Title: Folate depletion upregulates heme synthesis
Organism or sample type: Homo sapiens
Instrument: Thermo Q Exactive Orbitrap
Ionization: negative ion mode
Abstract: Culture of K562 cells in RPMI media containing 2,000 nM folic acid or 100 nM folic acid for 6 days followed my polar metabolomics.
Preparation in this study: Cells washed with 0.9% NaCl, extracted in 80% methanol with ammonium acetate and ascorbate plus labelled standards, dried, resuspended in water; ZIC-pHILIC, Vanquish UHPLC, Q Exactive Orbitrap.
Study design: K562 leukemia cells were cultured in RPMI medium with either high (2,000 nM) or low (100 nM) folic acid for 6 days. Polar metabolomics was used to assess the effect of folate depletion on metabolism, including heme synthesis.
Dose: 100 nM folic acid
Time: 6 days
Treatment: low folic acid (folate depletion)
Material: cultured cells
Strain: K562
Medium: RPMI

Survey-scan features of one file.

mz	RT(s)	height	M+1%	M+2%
262.028	161	1.6e5	-	-
498.057	161	1.6e5	-	-
258.098	161	1.6e5	-	-
373.041	161	1.6e5	-	-
299.040	161	1.5e5	-	-
321.046	161	1.4e5	-	-
497.055	161	1.4e5	-	-
402.068	161	1.4e5	-	-
87.045	161	1.3e5	-	-
324.092	161	1.3e5	-	-
96.993	161	1.1e5	-	-
407.102	161	1.1e5	-	-
318.065	161	1.0e5	-	-
235.072	161	1.0e5	-	-
371.073	161	1.0e5	-	-
349.068	161	8.7e4	-	-
384.094	161	8.2e4	-	-
227.020	162	5.2e5	10	-
512.085	162	1.2e5	-	-
308.219	162	1.1e5	-	-
206.991	163	5.3e5	-	-
169.062	163	3.9e5	-	-
98.025	163	3.1e5	-	-
245.054	163	3.1e5	-	-
85.029	163	2.7e5	-	-
113.035	163	2.1e5	-	-
349.077	163	1.9e5	-	-
321.073	163	1.6e5	-	-
239.140	163	1.2e5	-	-
529.023	163	1.2e5	-	-
129.092	163	1.1e5	-	-
253.035	163	9.6e4	-	-
169.025	163	9.5e4	-	-
139.999	163	9.4e4	-	-
401.084	163	7.4e4	-	-
442.099	163	7.4e4	-	-
323.088	164	5.3e5	-	-
138.020	165	6.1e5	-	-
154.014	165	4.4e5	-	-
155.022	165	3.6e5	-	-
233.103	165	3.0e5	-	-
237.052	165	2.9e5	-	-
79.006	165	2.9e5	-	-
204.051	165	2.6e5	-	-
134.047	165	2.5e5	-	-
113.012	165	2.1e5	-	-
115.040	165	1.6e5	-	-
256.236	165	1.6e5	-	-
135.056	165	1.6e5	-	-
208.061	165	1.6e5	-	-
306.046	165	1.2e5	-	-
309.036	165	1.2e5	-	-
385.041	165	1.0e5	-	-
240.015	165	8.8e4	-	-
223.036	165	8.6e4	-	-
377.073	165	8.3e4	-	-
196.998	165	7.6e4	-	-
306.055	166	1.1e5	-	-
256.054	167	4.8e5	-	-
82.030	167	3.8e5	-	-
239.056	167	3.4e5	-	-
214.072	167	3.3e5	-	-
94.030	167	3.1e5	-	-
404.084	167	3.0e5	15	-
238.035	167	2.9e5	-	-
177.077	167	2.4e5	-	-
222.041	167	1.9e5	-	-
235.046	167	1.6e5	-	-
273.044	167	1.5e5	-	-
357.058	167	1.5e5	-	-
203.019	167	1.4e5	-	-
146.046	167	1.4e5	-	-
365.073	167	1.3e5	-	-
371.026	167	1.3e5	-	-
223.072	167	8.3e4	-	-
302.052	169	5.1e5	-	-
152.035	169	4.6e5	-	-
158.046	169	4.0e5	-	-
229.046	169	3.1e5	-	-
114.056	169	3.1e5	-	-
231.014	169	3.0e5	-	-
197.045	169	2.5e5	-	-
309.073	169	2.0e5	27	-
319.031	169	2.0e5	-	-
252.051	169	1.7e5	-	-
200.056	169	1.5e5	-	-
96.977	169	1.4e5	-	-
764.528	169	1.4e5	-	-
249.051	169	1.4e5	-	-
135.945	169	1.3e5	-	-
227.067	169	1.3e5	-	-
167.035	169	1.2e5	-	-
361.041	169	7.8e4	-	-
242.067	170	7.4e5	-	-
305.051	170	6.4e5	-	-
121.041	171	7.8e5	-	-
185.045	171	7.7e5	-	-
195.030	171	5.6e5	-	-
351.083	171	2.9e5	20	-
215.056	171	2.3e5	-	-
